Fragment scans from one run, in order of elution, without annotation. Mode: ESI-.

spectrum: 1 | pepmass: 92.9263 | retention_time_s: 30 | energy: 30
#m/e	Relative intensity %
92.9264	100
60.5582	10
61.1301	9
65.0131	9
59.7889	9
72.3886	9
57.8111	9
55.8237	8

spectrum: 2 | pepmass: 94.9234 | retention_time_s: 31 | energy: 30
#m/e	Relative intensity %
94.9234	100
76.9685	26
75.7463	17
66.1821	17
91.2711	16
76.7407	15
60.7926	14
53.4580	12

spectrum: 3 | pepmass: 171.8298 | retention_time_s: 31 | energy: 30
#m/e	Relative intensity %
134.8635	100
136.8610	95
171.8298	41

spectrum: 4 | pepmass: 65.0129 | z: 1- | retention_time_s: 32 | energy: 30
#m/e	Relative intensity %
65.0129	100
56.7609	1
51.9645	1

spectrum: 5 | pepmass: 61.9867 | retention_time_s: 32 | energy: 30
#m/e	Relative intensity %
61.9867	100

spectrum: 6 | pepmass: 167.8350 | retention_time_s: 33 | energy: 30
#m/e	Relative intensity %
132.8660	100
167.8348	19

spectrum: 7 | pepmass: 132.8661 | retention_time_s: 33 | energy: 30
#m/e	Relative intensity %
132.8660	100
58.5969	2
130.1459	1
52.3010	1
84.7594	1

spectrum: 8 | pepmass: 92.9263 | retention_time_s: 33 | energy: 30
#m/e	Relative intensity %
92.9264	100
50.6030	10
62.1911	9
80.7576	9
54.3057	9

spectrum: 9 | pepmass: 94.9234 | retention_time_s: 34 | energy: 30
#m/e	Relative intensity %
94.9236	100
76.9685	33
59.0618	17

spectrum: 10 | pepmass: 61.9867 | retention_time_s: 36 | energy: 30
#m/e	Relative intensity %
61.9867	100

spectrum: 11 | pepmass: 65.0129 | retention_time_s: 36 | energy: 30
#m/e	Relative intensity %
65.0129	100
57.0527	1

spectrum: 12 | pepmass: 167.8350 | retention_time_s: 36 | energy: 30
#m/e	Relative intensity %
132.8660	100
167.8349	21

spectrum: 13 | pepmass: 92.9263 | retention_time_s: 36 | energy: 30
#m/e	Relative intensity %
92.9262	100
70.8939	8
60.2761	8

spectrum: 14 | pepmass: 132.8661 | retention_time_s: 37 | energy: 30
#m/e	Relative intensity %
132.8661	100
85.1148	2
75.8115	1
53.1993	1

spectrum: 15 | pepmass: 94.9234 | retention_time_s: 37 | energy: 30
#m/e	Relative intensity %
94.9231	100
76.9682	26
64.4071	13
85.5382	12

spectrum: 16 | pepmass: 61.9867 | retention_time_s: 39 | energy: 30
#m/e	Relative intensity %
61.9867	100

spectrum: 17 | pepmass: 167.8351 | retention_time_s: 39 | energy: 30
#m/e	Relative intensity %
132.8661	100
167.8351	23

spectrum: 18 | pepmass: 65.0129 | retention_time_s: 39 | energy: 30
#m/e	Relative intensity %
65.0128	100
50.9228	1

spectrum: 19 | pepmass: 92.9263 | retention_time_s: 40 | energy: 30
#m/e	Relative intensity %
92.9263	100
77.7973	10
80.5632	9

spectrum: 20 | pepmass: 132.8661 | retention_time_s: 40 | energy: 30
#m/e	Relative intensity %
132.8660	100
122.1569	2
54.2270	1

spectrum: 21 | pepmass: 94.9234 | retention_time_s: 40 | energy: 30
#m/e	Relative intensity %
94.9234	100
76.9681	22

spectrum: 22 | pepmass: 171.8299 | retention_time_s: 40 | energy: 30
#m/e	Relative intensity %
134.8637	100
136.8611	87
171.8299	36

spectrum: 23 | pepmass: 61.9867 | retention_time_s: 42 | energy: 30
#m/e	Relative intensity %
61.9867	100

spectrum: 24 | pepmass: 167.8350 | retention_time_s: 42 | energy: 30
#m/e	Relative intensity %
132.8661	100
167.8350	21

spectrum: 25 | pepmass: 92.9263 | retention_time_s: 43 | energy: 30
#m/e	Relative intensity %
92.9263	100
72.6697	9
52.5736	8
57.6955	8

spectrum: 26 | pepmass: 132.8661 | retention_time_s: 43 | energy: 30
#m/e	Relative intensity %
132.8661	100
92.0669	1
105.9617	1
98.9419	1
90.0844	1

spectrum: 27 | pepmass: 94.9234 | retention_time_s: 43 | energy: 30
#m/e	Relative intensity %
94.9230	100
76.9686	36
57.0605	16
58.0221	14
75.9236	13

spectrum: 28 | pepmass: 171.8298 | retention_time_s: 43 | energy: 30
#m/e	Relative intensity %
134.8637	100
136.8610	98
171.8298	38

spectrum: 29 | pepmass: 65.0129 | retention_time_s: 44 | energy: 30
#m/e	Relative intensity %
65.0129	100
64.9441	1
64.0049	1

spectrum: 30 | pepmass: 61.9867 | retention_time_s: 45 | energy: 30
#m/e	Relative intensity %
61.9867	100

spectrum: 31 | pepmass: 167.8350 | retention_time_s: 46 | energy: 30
#m/e	Relative intensity %
132.8661	100
167.8350	19

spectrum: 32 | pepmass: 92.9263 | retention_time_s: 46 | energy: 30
#m/e	Relative intensity %
92.9261	100
70.2104	7

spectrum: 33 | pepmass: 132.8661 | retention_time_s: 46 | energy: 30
#m/e	Relative intensity %
132.8661	100
104.2908	2
90.8131	2
57.4504	1
51.7321	1
55.7479	1
89.3019	1

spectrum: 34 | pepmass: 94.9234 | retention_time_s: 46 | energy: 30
#m/e	Relative intensity %
94.9232	100
76.9682	28
53.4707	11

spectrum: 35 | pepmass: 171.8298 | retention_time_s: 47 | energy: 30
#m/e	Relative intensity %
136.8611	100
134.8636	91
171.8300	38

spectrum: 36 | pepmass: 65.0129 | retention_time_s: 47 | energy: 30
#m/e	Relative intensity %
65.0129	100
64.9440	2
64.0050	1

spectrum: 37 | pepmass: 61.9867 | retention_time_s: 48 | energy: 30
#m/e	Relative intensity %
61.9867	100

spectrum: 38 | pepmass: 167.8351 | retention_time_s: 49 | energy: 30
#m/e	Relative intensity %
132.8661	100
167.8348	22

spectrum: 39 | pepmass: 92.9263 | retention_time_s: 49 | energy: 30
#m/e	Relative intensity %
92.9263	100
61.9489	10
91.2206	10

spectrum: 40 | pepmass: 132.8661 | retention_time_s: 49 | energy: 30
#m/e	Relative intensity %
132.8660	100
99.0180	1
51.7523	1

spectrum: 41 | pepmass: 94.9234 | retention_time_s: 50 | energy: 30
#m/e	Relative intensity %
94.9233	100
76.9683	43
59.2339	10
83.8179	9

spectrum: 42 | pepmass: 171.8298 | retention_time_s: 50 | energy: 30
#m/e	Relative intensity %
136.8611	100
134.8635	96
171.8298	44

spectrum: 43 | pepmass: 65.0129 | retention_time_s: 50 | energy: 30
#m/e	Relative intensity %
65.0128	100
64.0052	2

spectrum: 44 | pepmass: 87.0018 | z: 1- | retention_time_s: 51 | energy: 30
#m/e	Relative intensity %
87.0017	100
58.9159	1
58.7436	1
60.2930	1

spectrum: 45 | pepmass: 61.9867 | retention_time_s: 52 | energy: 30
#m/e	Relative intensity %
61.9867	100

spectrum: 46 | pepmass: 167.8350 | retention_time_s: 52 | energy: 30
#m/e	Relative intensity %
132.8661	100
167.8349	22

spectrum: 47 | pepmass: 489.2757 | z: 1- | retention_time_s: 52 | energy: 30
#m/e	Relative intensity %
283.1090	100

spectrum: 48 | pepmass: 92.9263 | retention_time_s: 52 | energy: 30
#m/e	Relative intensity %
92.9264	100
60.4648	9

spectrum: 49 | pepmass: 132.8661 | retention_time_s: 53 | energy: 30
#m/e	Relative intensity %
132.8661	100
87.8611	2
92.9346	2
76.7960	1
58.4684	1

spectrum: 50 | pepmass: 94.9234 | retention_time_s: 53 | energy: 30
#m/e	Relative intensity %
94.9234	100
76.9682	14
90.9511	12

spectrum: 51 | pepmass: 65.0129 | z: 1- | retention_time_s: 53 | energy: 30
#m/e	Relative intensity %
65.0128	100
64.0049	2

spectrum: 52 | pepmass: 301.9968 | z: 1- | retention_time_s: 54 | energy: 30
#m/e	Relative intensity %
231.9936	100
301.9966	96
111.9997	38

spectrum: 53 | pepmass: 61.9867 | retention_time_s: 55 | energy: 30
#m/e	Relative intensity %
61.9867	100

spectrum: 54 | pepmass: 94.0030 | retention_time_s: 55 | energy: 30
#m/e	Relative intensity %
94.0028	100
64.0051	60
69.2036	13
58.3234	12
65.4423	12
66.8510	11
88.8471	11

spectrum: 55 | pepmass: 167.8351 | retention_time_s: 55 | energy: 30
#m/e	Relative intensity %
132.8661	100
167.8350	22

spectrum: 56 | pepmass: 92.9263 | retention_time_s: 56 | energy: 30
#m/e	Relative intensity %
92.9263	100
53.7172	12

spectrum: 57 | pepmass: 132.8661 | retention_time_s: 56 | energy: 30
#m/e	Relative intensity %
132.8660	100
51.4489	2
63.5103	2
84.5980	2
94.2039	2
108.8512	2

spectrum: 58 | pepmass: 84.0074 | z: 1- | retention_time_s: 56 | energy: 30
#m/e	Relative intensity %
69.3386	100
66.5363	87
81.7336	86
59.4022	84
62.2896	83
64.0848	81

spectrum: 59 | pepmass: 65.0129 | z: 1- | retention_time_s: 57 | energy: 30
#m/e	Relative intensity %
65.0129	100
58.2280	1

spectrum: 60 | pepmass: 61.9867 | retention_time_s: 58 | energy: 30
#m/e	Relative intensity %
61.9867	100

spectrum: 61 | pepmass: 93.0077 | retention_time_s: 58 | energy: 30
#m/e	Relative intensity %
93.0077	100
65.0129	45
65.9968	12

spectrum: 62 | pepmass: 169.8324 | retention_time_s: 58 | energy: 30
#m/e	Relative intensity %
134.8636	100
132.8660	29
169.8324	28

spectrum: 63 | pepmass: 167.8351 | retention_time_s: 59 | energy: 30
#m/e	Relative intensity %
132.8661	100
167.8348	21

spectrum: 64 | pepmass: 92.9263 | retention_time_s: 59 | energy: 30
#m/e	Relative intensity %
92.9261	100
65.0128	96
65.9971	25
77.0414	11

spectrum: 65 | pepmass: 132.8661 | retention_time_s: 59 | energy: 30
#m/e	Relative intensity %
132.8661	100
114.8282	2
56.9466	2
71.6647	2
99.7552	1
105.4668	1
126.8111	1
104.2505	1
71.0184	1

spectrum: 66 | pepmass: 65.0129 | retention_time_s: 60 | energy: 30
#m/e	Relative intensity %
65.0129	100
64.0049	1
64.9438	1

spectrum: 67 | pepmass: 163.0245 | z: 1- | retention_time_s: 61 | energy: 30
#m/e	Relative intensity %
65.0129	100
118.9231	4

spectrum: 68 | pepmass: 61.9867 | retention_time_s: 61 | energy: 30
#m/e	Relative intensity %
61.9867	100

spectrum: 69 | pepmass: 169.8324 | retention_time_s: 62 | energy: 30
#m/e	Relative intensity %
134.8636	100
132.8660	34
169.8323	30

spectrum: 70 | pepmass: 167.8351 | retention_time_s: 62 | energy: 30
#m/e	Relative intensity %
132.8660	100
167.8348	21

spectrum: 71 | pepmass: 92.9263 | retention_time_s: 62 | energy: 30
#m/e	Relative intensity %
92.9265	100
77.8673	14
73.6047	14
65.0130	13

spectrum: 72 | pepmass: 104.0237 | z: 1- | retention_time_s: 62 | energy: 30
#m/e	Relative intensity %
98.7506	100
88.9861	98

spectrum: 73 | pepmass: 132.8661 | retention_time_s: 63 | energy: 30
#m/e	Relative intensity %
132.8661	100
69.7885	2
53.7970	1
53.7724	1
117.0034	1

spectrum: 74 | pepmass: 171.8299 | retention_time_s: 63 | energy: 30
#m/e	Relative intensity %
136.8611	100
134.8637	83
171.8296	38

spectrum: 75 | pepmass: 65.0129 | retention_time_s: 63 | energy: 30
#m/e	Relative intensity %
65.0128	100
64.0050	2

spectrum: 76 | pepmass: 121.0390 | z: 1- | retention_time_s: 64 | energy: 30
#m/e	Relative intensity %
121.0382	100
50.7844	86
50.6329	80
74.9414	74
84.4176	71

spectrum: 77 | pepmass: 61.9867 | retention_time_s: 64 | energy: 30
#m/e	Relative intensity %
61.9867	100

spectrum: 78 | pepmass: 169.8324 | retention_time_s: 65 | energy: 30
#m/e	Relative intensity %
134.8636	100
132.8660	30
169.8325	27

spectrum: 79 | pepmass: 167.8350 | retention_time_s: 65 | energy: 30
#m/e	Relative intensity %
132.8660	100
167.8351	21

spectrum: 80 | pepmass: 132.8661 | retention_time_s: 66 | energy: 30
#m/e	Relative intensity %
132.8661	100
56.4375	1
127.3620	1
51.1434	1

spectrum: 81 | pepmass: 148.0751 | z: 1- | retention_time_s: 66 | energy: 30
#m/e	Relative intensity %
148.0751	100
120.0799	18
126.0347	3
135.8951	2

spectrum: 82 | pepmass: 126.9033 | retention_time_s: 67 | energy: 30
#m/e	Relative intensity %
126.9032	100
126.8814	1
126.9312	1

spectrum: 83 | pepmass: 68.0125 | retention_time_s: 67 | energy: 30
#m/e	Relative intensity %
68.0125	100
50.0020	77

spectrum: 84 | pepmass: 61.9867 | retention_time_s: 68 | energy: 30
#m/e	Relative intensity %
61.9867	100

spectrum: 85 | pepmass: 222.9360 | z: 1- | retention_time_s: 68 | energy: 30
#m/e	Relative intensity %
126.9033	100

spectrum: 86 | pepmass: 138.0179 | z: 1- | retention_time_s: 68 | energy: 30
#m/e	Relative intensity %
138.0179	100
108.0198	38
85.1057	3
77.8889	3

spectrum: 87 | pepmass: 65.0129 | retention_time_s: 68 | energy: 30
#m/e	Relative intensity %
65.0129	100
64.0048	1

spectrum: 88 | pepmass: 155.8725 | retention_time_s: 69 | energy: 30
#m/e	Relative intensity %
57.9741	100
155.8730	100
97.9296	38
129.9258	20

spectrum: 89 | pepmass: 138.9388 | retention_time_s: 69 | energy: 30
#m/e	Relative intensity %
57.9741	100
99.0017	6
92.1229	6
52.4436	6
59.5376	6
92.4339	6

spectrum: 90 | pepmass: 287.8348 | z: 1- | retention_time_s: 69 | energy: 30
#m/e	Relative intensity %
229.8594	100
57.9741	9
165.9155	5

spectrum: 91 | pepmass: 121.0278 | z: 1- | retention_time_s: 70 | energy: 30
#m/e	Relative intensity %
121.0277	100
95.1679	1
103.0654	1
81.9555	1

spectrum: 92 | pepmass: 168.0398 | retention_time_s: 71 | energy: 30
#m/e	Relative intensity %
132.8661	100
168.0402	61
111.0190	6

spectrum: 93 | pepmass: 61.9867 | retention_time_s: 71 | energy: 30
#m/e	Relative intensity %
61.9867	100

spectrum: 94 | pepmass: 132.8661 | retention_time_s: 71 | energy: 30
#m/e	Relative intensity %
132.8661	100
64.3250	2
67.9901	2
67.7343	2
65.9225	2
98.7075	2
88.6345	2
82.4065	1

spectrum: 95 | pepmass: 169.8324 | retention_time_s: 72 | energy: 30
#m/e	Relative intensity %
134.8636	100
132.8661	33
169.8324	29

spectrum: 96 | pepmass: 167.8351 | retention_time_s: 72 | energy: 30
#m/e	Relative intensity %
132.8660	100
167.8352	20

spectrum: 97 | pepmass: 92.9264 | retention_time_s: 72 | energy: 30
#m/e	Relative intensity %
92.9265	100
57.2380	20
65.0132	18
72.6560	18
55.7638	17
50.7926	15

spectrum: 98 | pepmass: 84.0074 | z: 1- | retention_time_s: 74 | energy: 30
#m/e	Relative intensity %
72.9519	100
70.9482	95
65.9430	94
80.8855	93
80.0311	93
76.0303	92
68.9113	92
51.0758	90
75.0999	88
56.9424	86

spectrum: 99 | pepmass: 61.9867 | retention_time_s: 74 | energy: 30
#m/e	Relative intensity %
61.9867	100

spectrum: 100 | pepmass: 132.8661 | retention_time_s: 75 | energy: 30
#m/e	Relative intensity %
132.8660	100
59.3477	2
50.7382	2
55.4019	2

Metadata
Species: Homo sapiens
Mass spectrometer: Thermo Q Exactive Plus Orbitrap
Material: jejunum lumen supernatant
Time: time point 20
Method: HILIC, negative mode
Run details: factor: Time point 20
Data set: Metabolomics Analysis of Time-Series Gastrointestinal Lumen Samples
